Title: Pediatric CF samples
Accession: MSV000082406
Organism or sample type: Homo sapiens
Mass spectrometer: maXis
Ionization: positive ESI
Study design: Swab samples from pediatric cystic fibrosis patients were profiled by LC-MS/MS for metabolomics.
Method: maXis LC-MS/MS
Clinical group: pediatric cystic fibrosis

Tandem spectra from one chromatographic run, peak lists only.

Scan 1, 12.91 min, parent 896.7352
- less abundant [5–30 %]: 125.0957, 147.1199, 151.1086, 175.1333, 178.1258, 191.1038, 193.1301, 226.9445, 284.2660, 309.2698, 367.3766, 397.3801, 447.2977, 838.6330, 893.6586, 894.7156
- abundant [> 30 %]: 283.2636, 896.7372

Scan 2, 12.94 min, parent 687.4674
- less abundant [5–30 %]: 117.0903, 157.1214, 380.2443, 467.3110
- abundant [> 30 %]: 175.1318, 186.1243, 233.1730, 244.1653, 389.2481, 409.2652, 438.2840, 447.2933, 496.3293, 505.3356, 563.3729, 621.4168, 679.4579, 687.4707

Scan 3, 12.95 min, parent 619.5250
- low abundance [≤ 5 %]: 95.0840, 133.0800, 210.1293, 211.0934, 261.1447, 266.9528, 282.3206, 310.2801, 312.2919, 313.2988, 318.9927, 337.1087, 357.0246, 617.4556, 617.5171, 617.5606
- less abundant [5–30 %]: 311.2930
- abundant [> 30 %]: 619.5231

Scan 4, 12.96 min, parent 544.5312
- less abundant [5–30 %]: 132.0902, 158.9629, 195.9669, 200.9498, 201.0771, 220.9239, 233.0683, 266.1752, 284.2649, 338.0989, 401.0504, 409.1766, 497.4062
- abundant [> 30 %]: 283.2599, 337.0971

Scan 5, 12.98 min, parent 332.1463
- low abundance [≤ 5 %]: 177.1245
- less abundant [5–30 %]: 105.0580, 106.0359, 269.2751
- abundant [> 30 %]: 105.0335, 149.0595

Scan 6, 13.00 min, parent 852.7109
- less abundant [5–30 %]: 81.0721, 111.1194, 166.0987, 284.2679, 297.0963, 307.1762, 337.1029, 345.2939, 445.1197, 517.4291, 529.3446, 565.4316, 681.5456, 848.7064, 849.6715, 850.6544, 850.7028
- abundant [> 30 %]: 283.2637

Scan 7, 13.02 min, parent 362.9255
- low abundance [≤ 5 %]: 163.0492, 233.1177, 361.1941
- less abundant [5–30 %]: 90.9778, 106.0370, 135.0398, 158.9633, 163.1149, 163.1435, 164.0746, 243.0974
- abundant [> 30 %]: 105.0338, 163.0751

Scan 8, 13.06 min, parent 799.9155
- less abundant [5–30 %]: 87.0449, 99.0778, 173.1186, 291.2192, 351.2353, 389.2566, 409.7655, 487.3295, 554.3677, 612.4265, 737.5117
- abundant [> 30 %]: 115.0762, 157.1227, 175.1331, 233.1752, 447.2842, 795.5383, 797.6386

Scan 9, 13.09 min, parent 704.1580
- low abundance [≤ 5 %]: 158.9628, 269.2500, 305.2019, 447.2882
- less abundant [5–30 %]: 163.0717, 226.9557, 233.1739, 283.2652, 311.2988, 366.1311, 411.3626, 503.3143, 679.4474
- abundant [> 30 %]: 365.1352

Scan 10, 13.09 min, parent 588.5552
- less abundant [5–30 %]: 133.0822, 187.1493, 188.1573, 192.1016, 209.1138, 216.9172, 242.9270, 275.1890, 281.2419, 284.2650, 285.2651, 285.2845, 337.1013, 387.1299, 389.3249, 485.3148, 586.5113
- abundant [> 30 %]: 283.2612

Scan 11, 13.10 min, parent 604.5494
- less abundant [5–30 %]: 105.0687, 173.1194, 254.8652, 255.1324, 256.2383, 261.1129, 263.1599, 283.2611, 291.2367, 297.2686, 373.2369, 449.3025, 506.3341, 563.3668
- abundant [> 30 %]: 255.2295, 291.1897, 365.1407, 366.1314

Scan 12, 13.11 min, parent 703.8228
- low abundance [≤ 5 %]: 283.2607, 311.2932, 339.2835, 362.9248, 387.2299, 411.3583, 503.3206
- less abundant [5–30 %]: 226.9491, 233.1738, 366.1396, 701.5395
- abundant [> 30 %]: 365.1346

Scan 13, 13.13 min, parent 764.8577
- abundant [> 30 %]: 117.0891, 157.1201, 175.1326, 186.1238, 233.1733, 244.1685, 389.2455, 409.7661, 438.2851, 447.2875, 467.3060, 496.3306, 554.8734, 563.3849, 621.4138, 679.4587, 737.4974, 764.8628

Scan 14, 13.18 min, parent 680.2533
- low abundance [≤ 5 %]: 117.0915, 367.1435
- less abundant [5–30 %]: 338.1062, 366.1385, 505.3339, 563.3742
- abundant [> 30 %]: 337.1024, 365.1341

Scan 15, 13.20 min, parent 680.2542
- low abundance [≤ 5 %]: 447.2895
- less abundant [5–30 %]: 117.0877, 175.1330, 233.1736, 338.1087, 366.1378, 367.1405, 389.2573, 505.3284, 563.3767, 621.4244
- abundant [> 30 %]: 337.1037, 365.1348

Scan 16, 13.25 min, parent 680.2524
- less abundant [5–30 %]: 117.0877, 338.1087, 366.1371
- abundant [> 30 %]: 337.1038, 365.1338

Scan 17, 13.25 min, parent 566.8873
- less abundant [5–30 %]: 90.9764, 90.9909, 149.0686, 162.9244, 164.9177, 222.1075, 224.9311, 226.0935, 227.9500, 230.9714, 252.0898, 300.8924, 312.0195, 337.1054, 338.1064, 362.9243
- abundant [> 30 %]: 158.9627, 226.9500

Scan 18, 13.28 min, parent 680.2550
- low abundance [≤ 5 %]: 367.1384
- less abundant [5–30 %]: 338.1053, 366.1389
- abundant [> 30 %]: 337.1026, 365.1341

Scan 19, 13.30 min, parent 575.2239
- low abundance [≤ 5 %]: 164.9241
- less abundant [5–30 %]: 233.0728, 262.1125, 338.1053, 339.1085, 366.1363
- abundant [> 30 %]: 261.1073, 337.1022, 365.1297

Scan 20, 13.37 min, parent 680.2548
- less abundant [5–30 %]: 338.1043, 366.1389, 367.1425
- abundant [> 30 %]: 337.1017, 365.1349

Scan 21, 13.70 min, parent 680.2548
- low abundance [≤ 5 %]: 163.0698, 365.2270, 550.7218, 588.6523
- less abundant [5–30 %]: 338.1052, 354.8751, 366.1391, 595.4388
- abundant [> 30 %]: 337.1021, 365.1327

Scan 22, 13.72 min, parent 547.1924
- low abundance [≤ 5 %]: 202.9660, 426.9757, 441.5057, 450.7865, 455.8570
- less abundant [5–30 %]: 131.9743, 233.0761, 338.1100, 435.0706, 470.9877, 508.9881, 523.9026
- abundant [> 30 %]: 337.1015

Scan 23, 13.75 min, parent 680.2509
- low abundance [≤ 5 %]: 243.0931, 318.7858, 421.7631, 474.6987, 582.6787, 594.8553, 609.0614, 617.8968
- less abundant [5–30 %]: 149.0609, 215.2643, 338.1064, 366.1370, 486.8307
- abundant [> 30 %]: 337.1049, 365.1336

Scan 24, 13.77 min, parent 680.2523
- low abundance [≤ 5 %]: 233.0826, 367.1451
- less abundant [5–30 %]: 337.1046, 338.1121, 366.1389
- abundant [> 30 %]: 365.1349
